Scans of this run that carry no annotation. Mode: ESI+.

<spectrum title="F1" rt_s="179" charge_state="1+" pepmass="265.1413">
<ions>
  <peak mz="265.1413" int="100"/>
  <peak mz="247.0742" int="9"/>
  <peak mz="145.1009" int="11"/>
  <peak mz="124.0867" int="7"/>
  <peak mz="116.9401" int="9"/>
</ions>
</spectrum>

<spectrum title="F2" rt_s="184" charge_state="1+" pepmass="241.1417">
<ions>
  <peak mz="241.1411" int="100"/>
  <peak mz="223.1683" int="11"/>
  <peak mz="121.1012" int="7"/>
  <peak mz="107.0852" int="9"/>
  <peak mz="57.0030" int="5"/>
  <peak mz="52.9444" int="5"/>
</ions>
</spectrum>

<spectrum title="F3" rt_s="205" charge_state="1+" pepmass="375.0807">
<ions>
  <peak mz="375.0818" int="100"/>
  <peak mz="357.0704" int="11"/>
  <peak mz="331.0910" int="24"/>
  <peak mz="288.3232" int="8"/>
  <peak mz="234.0954" int="6"/>
  <peak mz="220.1612" int="7"/>
  <peak mz="120.0500" int="6"/>
</ions>
</spectrum>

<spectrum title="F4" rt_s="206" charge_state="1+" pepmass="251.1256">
<ions>
  <peak mz="251.1259" int="100"/>
  <peak mz="233.1160" int="26"/>
  <peak mz="233.0953" int="44"/>
  <peak mz="229.0720" int="39"/>
  <peak mz="207.0825" int="25"/>
  <peak mz="193.0837" int="46"/>
  <peak mz="123.0800" int="24"/>
  <peak mz="107.0490" int="58"/>
  <peak mz="95.0855" int="39"/>
  <peak mz="81.0700" int="23"/>
</ions>
</spectrum>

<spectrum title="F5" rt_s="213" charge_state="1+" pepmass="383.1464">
<ions>
  <peak mz="383.1470" int="100"/>
  <peak mz="365.1938" int="25"/>
  <peak mz="183.2056" int="8"/>
  <peak mz="123.0427" int="10"/>
  <peak mz="95.0854" int="8"/>
</ions>
</spectrum>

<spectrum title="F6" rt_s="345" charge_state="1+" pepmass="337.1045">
<ions>
  <peak mz="337.1035" int="100"/>
  <peak mz="236.7895" int="7"/>
  <peak mz="213.7867" int="6"/>
  <peak mz="165.0549" int="7"/>
  <peak mz="64.9779" int="9"/>
</ions>
</spectrum>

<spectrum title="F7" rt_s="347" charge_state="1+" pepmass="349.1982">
<ions>
  <peak mz="349.1982" int="100"/>
  <peak mz="169.9256" int="7"/>
</ions>
</spectrum>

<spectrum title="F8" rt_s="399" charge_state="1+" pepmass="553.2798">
<ions>
  <peak mz="553.2813" int="100"/>
  <peak mz="526.6729" int="9"/>
  <peak mz="523.2678" int="15"/>
  <peak mz="373.8283" int="8"/>
</ions>
</spectrum>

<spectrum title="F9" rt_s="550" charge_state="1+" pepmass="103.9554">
<ions>
  <peak mz="69.2475" int="5"/>
  <peak mz="62.9295" int="100"/>
  <peak mz="58.0655" int="10"/>
</ions>
</spectrum>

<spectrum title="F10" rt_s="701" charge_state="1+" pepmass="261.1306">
<ions>
  <peak mz="261.1313" int="100"/>
  <peak mz="241.7663" int="5"/>
  <peak mz="129.9424" int="4"/>
</ions>
</spectrum>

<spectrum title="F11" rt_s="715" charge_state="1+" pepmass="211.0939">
<ions>
  <peak mz="211.0947" int="37"/>
  <peak mz="187.9942" int="14"/>
  <peak mz="169.9836" int="7"/>
  <peak mz="160.9848" int="6"/>
  <peak mz="153.0520" int="19"/>
  <peak mz="137.9675" int="42"/>
  <peak mz="119.9571" int="100"/>
  <peak mz="117.9597" int="6"/>
  <peak mz="90.9766" int="8"/>
  <peak mz="64.9777" int="23"/>
</ions>
</spectrum>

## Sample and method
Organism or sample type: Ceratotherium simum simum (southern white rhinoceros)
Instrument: Q Exactive
Preparation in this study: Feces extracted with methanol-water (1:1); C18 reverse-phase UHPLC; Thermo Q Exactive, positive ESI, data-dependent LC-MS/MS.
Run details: setting: zoo; latitude and longitude as deposited: 32.88 N, 117.23 W; material: feces; extract: methanol-water (1:1); sex: female; method: C18 reverse phase, positive ESI, Q Exactive; health: healthy
Data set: SD Zoo - Rhino fecal samples 2019
